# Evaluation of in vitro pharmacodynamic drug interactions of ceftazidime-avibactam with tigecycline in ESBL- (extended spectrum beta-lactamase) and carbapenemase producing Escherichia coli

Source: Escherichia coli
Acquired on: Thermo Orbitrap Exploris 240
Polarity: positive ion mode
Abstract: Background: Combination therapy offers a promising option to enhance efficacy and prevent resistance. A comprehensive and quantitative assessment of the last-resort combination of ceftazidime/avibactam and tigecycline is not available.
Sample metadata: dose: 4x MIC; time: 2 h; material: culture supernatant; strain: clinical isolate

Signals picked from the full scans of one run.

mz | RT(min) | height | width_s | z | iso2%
132.1016 | 0.03 | 7.4e6 | 6 | - | -
72.0806 | 0.03 | 2.2e6 | 11 | - | -
120.0653 | 0.04 | 2.1e6 | 6 | - | -
60.0443 | 0.07 | 1.1e6 | 12 | - | -
86.0963 | 0.12 | 3.8e6 | 5 | - | -
90.0548 | 0.15 | 2.9e6 | 7 | - | -
120.0653 | 0.15 | 2.0e6 | 5 | - | -
118.0861 | 0.20 | 3.2e6 | 7 | - | -
132.1017 | 0.21 | 7.4e6 | 16 | - | -
60.0442 | 0.21 | 1.0e6 | 4 | - | -
90.0548 | 0.23 | 3.0e6 | 6 | - | -
72.0806 | 0.23 | 2.3e6 | 6 | - | -
166.0860 | 0.24 | 5.5e6 | 6 | - | -
120.0653 | 0.24 | 2.2e6 | 16 | - | -
74.0599 | 0.24 | 6.6e5 | 26 | - | -
86.0962 | 0.26 | 3.8e6 | 6 | - | -
106.0497 | 0.26 | 6.2e5 | 30 | - | -
132.0653 | 0.27 | 2.5e6 | 6 | - | -
86.0963 | 0.29 | 4.0e6 | 7 | - | -
60.0443 | 0.30 | 1.2e6 | 6 | - | -
132.0653 | 0.32 | 2.5e6 | 6 | - | -
130.0497 | 0.34 | 1.2e6 | 18 | - | -
166.0860 | 0.35 | 5.5e6 | 9 | - | -
118.0861 | 0.35 | 3.4e6 | 16 | - | -
86.0963 | 0.37 | 3.6e6 | 6 | - | -
60.0443 | 0.43 | 1.1e6 | 5 | - | -
86.0963 | 0.46 | 3.8e6 | 11 | - | -
150.0581 | 0.47 | 3.1e6 | 12 | - | -
72.0806 | 0.47 | 2.1e6 | 13 | - | -
90.0548 | 0.49 | 2.7e6 | 5 | - | -
74.0599 | 0.49 | 5.9e5 | 7 | - | -
70.0650 | 0.52 | 3.5e6 | 23 | - | -
60.0443 | 0.52 | 1.2e6 | 7 | - | -
90.0548 | 0.54 | 2.8e6 | 6 | - | -
132.0653 | 0.55 | 2.5e6 | 12 | - | -
76.0391 | 0.57 | 9.0e5 | 22 | - | -
86.0963 | 0.67 | 3.5e6 | 11 | - | -
130.0497 | 0.67 | 1.2e6 | 23 | - | -
60.0443 | 0.67 | 1.2e6 | 16 | - | -
708.5103 | 0.69 | 2.5e6 | 6 | 1 | 14
530.3469 | 0.70 | 1.2e6 | 5 | 1 | 30
685.4344 | 0.70 | 9.2e5 | 8 | 1 | -
628.1937 | 0.70 | 8.1e5 | 6 | 1 | 45
371.1010 | 0.70 | 6.1e5 | 6 | - | -
485.2893 | 0.72 | 5.7e6 | 6 | 1 | 10
502.3159 | 0.72 | 4.5e6 | 6 | 1 | 30
228.1956 | 0.72 | 2.8e6 | 8 | 1 | -
584.4724 | 0.72 | 1.6e6 | 6 | 1 | -
226.1800 | 0.72 | 1.6e6 | 8 | 1 | -
628.4985 | 0.72 | 1.3e6 | 6 | 1 | -
406.2433 | 0.72 | 1.3e6 | 6 | 1 | -
672.5247 | 0.72 | 8.7e5 | 6 | 1 | -
408.3681 | 0.72 | 8.2e5 | 6 | 1 | -
418.2432 | 0.72 | 7.2e5 | 6 | - | -
422.2535 | 0.72 | 7.0e5 | 6 | - | -
244.1905 | 0.72 | 6.9e5 | 8 | - | -
209.1534 | 0.72 | 6.2e5 | 7 | - | -
507.2710 | 0.72 | 5.8e5 | 5 | - | -
468.3891 | 0.73 | 5.8e6 | 5 | 1 | 4
512.4152 | 0.73 | 5.7e6 | 6 | 1 | 7
556.4413 | 0.73 | 5.6e6 | 5 | 1 | 6
600.4674 | 0.73 | 4.4e6 | 6 | 1 | 7
424.3630 | 0.73 | 4.3e6 | 6 | 1 | -
644.4934 | 0.73 | 3.4e6 | 6 | 1 | 9
380.3368 | 0.73 | 2.2e6 | 5 | 1 | -
318.2400 | 0.73 | 2.2e6 | 5 | 1 | -
688.5194 | 0.73 | 2.1e6 | 6 | 1 | -
540.4464 | 0.73 | 1.7e6 | 6 | 1 | -
496.4203 | 0.73 | 1.6e6 | 6 | 1 | -
363.3103 | 0.73 | 1.5e6 | 6 | 1 | -
732.5456 | 0.73 | 1.5e6 | 6 | 1 | -
452.3943 | 0.73 | 1.3e6 | 6 | 1 | -
319.2840 | 0.73 | 1.0e6 | 6 | - | -
482.4046 | 0.73 | 9.9e5 | 6 | 1 | -
526.4308 | 0.73 | 9.6e5 | 6 | 1 | -
438.3786 | 0.73 | 8.4e5 | 6 | 1 | -
570.4568 | 0.73 | 8.0e5 | 6 | 1 | -
475.2969 | 0.73 | 7.9e5 | 6 | 1 | -
716.5506 | 0.73 | 7.4e5 | 6 | 1 | -
614.4830 | 0.73 | 6.5e5 | 6 | 1 | -
352.3207 | 0.73 | 6.4e5 | 6 | - | -
269.1382 | 0.73 | 6.2e5 | 5 | - | -
336.3258 | 0.73 | 5.9e5 | 7 | - | -
432.2379 | 0.75 | 3.0e6 | 6 | 1 | -
279.2316 | 0.75 | 8.1e5 | 7 | - | -
320.2557 | 0.75 | 7.5e5 | 6 | - | -
702.2124 | 0.75 | 6.3e5 | 7 | - | -
460.2689 | 0.75 | 6.2e5 | 5 | - | -
453.1670 | 0.75 | 5.7e5 | 5 | - | -
338.3415 | 0.77 | 6.2e6 | 8 | 1 | 3
280.2632 | 0.77 | 5.8e6 | 6 | 1 | -
536.1648 | 0.77 | 3.3e6 | 7 | 1 | 29
268.2269 | 0.77 | 3.2e6 | 6 | 1 | -
334.2349 | 0.77 | 1.2e6 | 6 | 1 | -
336.2506 | 0.77 | 9.9e5 | 6 | 1 | -
304.2017 | 0.77 | 6.4e5 | 6 | - | -
263.2367 | 0.77 | 6.0e5 | 6 | - | -
294.2425 | 0.78 | 4.0e6 | 6 | 1 | -
387.1929 | 0.78 | 3.9e6 | 6 | 1 | -
326.3778 | 0.78 | 3.1e6 | 6 | 1 | -
298.2738 | 0.78 | 2.7e6 | 6 | 1 | -
312.2531 | 0.78 | 2.3e6 | 6 | 1 | 28
292.2270 | 0.78 | 1.7e6 | 6 | 1 | -
314.2687 | 0.78 | 1.6e6 | 6 | 1 | -
310.2375 | 0.78 | 1.4e6 | 6 | 1 | -
252.2320 | 0.78 | 1.1e6 | 6 | 1 | -
472.3015 | 0.78 | 8.0e5 | 6 | - | -
322.1581 | 0.78 | 6.8e5 | 6 | - | -
308.2218 | 0.78 | 6.8e5 | 6 | - | -
343.2225 | 0.78 | 6.2e5 | 5 | - | -
299.2326 | 0.80 | 6.0e6 | 5 | 1 | -
313.2483 | 0.80 | 3.6e6 | 5 | 1 | -
347.2327 | 0.80 | 3.0e6 | 5 | 1 | -
316.2843 | 0.80 | 1.6e6 | 5 | 1 | -
384.2855 | 0.80 | 9.5e5 | 4 | - | -
418.2698 | 0.80 | 7.9e5 | 5 | - | -
270.2425 | 0.80 | 7.8e5 | 6 | - | -
344.2421 | 0.80 | 7.3e5 | 6 | - | -
396.2854 | 0.80 | 6.7e5 | 4 | - | -
328.2480 | 0.80 | 6.1e5 | 5 | - | -
304.2996 | 0.81 | 5.4e6 | 6 | - | -
333.2170 | 0.81 | 3.2e6 | 4 | 1 | -
327.1911 | 0.81 | 2.3e6 | 4 | - | -
200.1643 | 0.81 | 1.6e6 | 4 | - | -
341.2068 | 0.81 | 1.4e6 | 4 | - | -
278.2476 | 0.81 | 1.3e6 | 6 | - | -
270.3154 | 0.81 | 1.2e6 | 5 | 1 | -
186.1487 | 0.81 | 1.1e6 | 6 | - | -
330.2636 | 0.81 | 9.6e5 | 4 | - | -
315.1911 | 0.81 | 8.8e5 | 5 | - | -
380.2540 | 0.81 | 8.3e5 | 4 | - | -
242.2841 | 0.81 | 8.1e5 | 4 | - | -
301.1756 | 0.81 | 6.5e5 | 6 | - | -
297.2170 | 0.83 | 5.2e6 | 4 | - | -
467.3225 | 0.83 | 4.7e6 | 3 | - | -
305.1857 | 0.83 | 4.2e6 | 4 | 1 | -
368.2541 | 0.83 | 3.0e6 | 4 | - | -
325.1755 | 0.83 | 2.4e6 | 4 | - | -
331.2010 | 0.83 | 1.7e6 | 4 | 1 | -
181.1334 | 0.83 | 1.6e6 | 4 | - | -
420.2490 | 0.83 | 1.1e6 | 4 | - | -
339.1911 | 0.83 | 7.1e5 | 4 | - | -
271.2014 | 0.84 | 6.7e6 | 4 | - | -
489.3066 | 0.84 | 5.4e6 | 3 | - | -
213.1596 | 0.84 | 5.0e6 | 5 | 1 | -
376.2227 | 0.84 | 3.1e6 | 4 | - | -
354.2385 | 0.84 | 2.9e6 | 6 | - | -
552.3386 | 0.84 | 2.7e6 | 3 | - | -
158.1174 | 0.84 | 2.6e6 | 9 | - | -
261.1595 | 0.84 | 1.8e6 | 4 | - | -
552.3749 | 0.84 | 1.6e6 | 6 | - | -
324.1915 | 0.84 | 1.3e6 | 12 | - | -
301.2118 | 0.84 | 1.2e6 | 4 | - | -
425.2755 | 0.84 | 1.0e6 | 5 | - | -
386.2283 | 0.84 | 8.4e5 | 5 | - | -
446.3046 | 0.84 | 7.8e5 | 5 | - | -
414.2596 | 0.84 | 7.8e5 | 6 | - | -
378.2379 | 0.84 | 7.6e5 | 5 | - | -
289.1581 | 0.84 | 6.9e5 | 7 | - | -
370.2334 | 0.84 | 6.8e5 | 5 | - | -
381.2152 | 0.84 | 6.4e5 | 6 | - | -
257.1858 | 0.86 | 5.6e6 | 10 | 1 | -
392.2540 | 0.86 | 4.0e6 | 4 | - | -
768.5216 | 0.86 | 2.2e6 | 4 | - | -
498.3029 | 0.86 | 1.5e6 | 4 | - | -
193.1697 | 0.86 | 1.4e6 | 7 | - | -
429.2704 | 0.86 | 1.3e6 | 7 | 1 | -
489.2370 | 0.86 | 1.3e6 | 7 | - | -
385.2443 | 0.86 | 1.2e6 | 6 | - | -
442.2656 | 0.86 | 1.1e6 | 4 | - | -
553.3328 | 0.86 | 1.0e6 | 5 | - | -
287.1963 | 0.86 | 9.9e5 | 7 | - | -
582.3248 | 0.86 | 9.3e5 | 4 | - | -
417.2163 | 0.86 | 7.5e5 | 5 | - | -
468.2810 | 0.86 | 6.7e5 | 13 | - | -
228.4172 | 0.86 | 6.7e5 | 4 | - | -
454.2656 | 0.86 | 6.1e5 | 6 | - | -
359.1808 | 0.86 | 6.1e5 | 4 | - | -
553.8008 | 0.87 | 1.2e6 | 5 | - | -
369.1653 | 0.87 | 1.2e6 | 13 | - | -
511.2869 | 0.87 | 9.5e5 | 6 | - | -
332.1601 | 0.87 | 5.8e5 | 10 | - | -
376.2551 | 0.89 | 1.4e6 | 6 | - | -
303.2137 | 0.90 | 1.6e6 | 6 | - | -
179.1541 | 0.90 | 7.6e5 | 11 | - | -
571.4170 | 0.90 | 6.4e5 | 5 | - | -
227.1388 | 0.92 | 2.9e6 | 15 | - | -
463.2886 | 0.92 | 2.6e6 | 10 | - | -
497.2712 | 0.92 | 2.5e6 | 9 | 1 | -
374.2283 | 0.92 | 2.0e6 | 16 | 1 | -
411.2599 | 0.92 | 1.8e6 | 19 | 1 | -
291.1700 | 0.92 | 1.1e6 | 13 | - | -
364.1838 | 0.92 | 1.1e6 | 8 | - | -
261.1268 | 0.92 | 1.1e6 | 11 | - | -
586.2863 | 0.92 | 9.9e5 | 6 | 1 | -
440.2498 | 0.92 | 9.5e5 | 12 | - | -
397.2442 | 0.92 | 6.0e5 | 18 | - | -
118.0861 | 0.93 | 5.3e6 | 44 | 1 | -
415.2548 | 0.93 | 3.3e6 | 16 | 1 | -
479.2625 | 0.93 | 1.6e6 | 10 | 1 | -
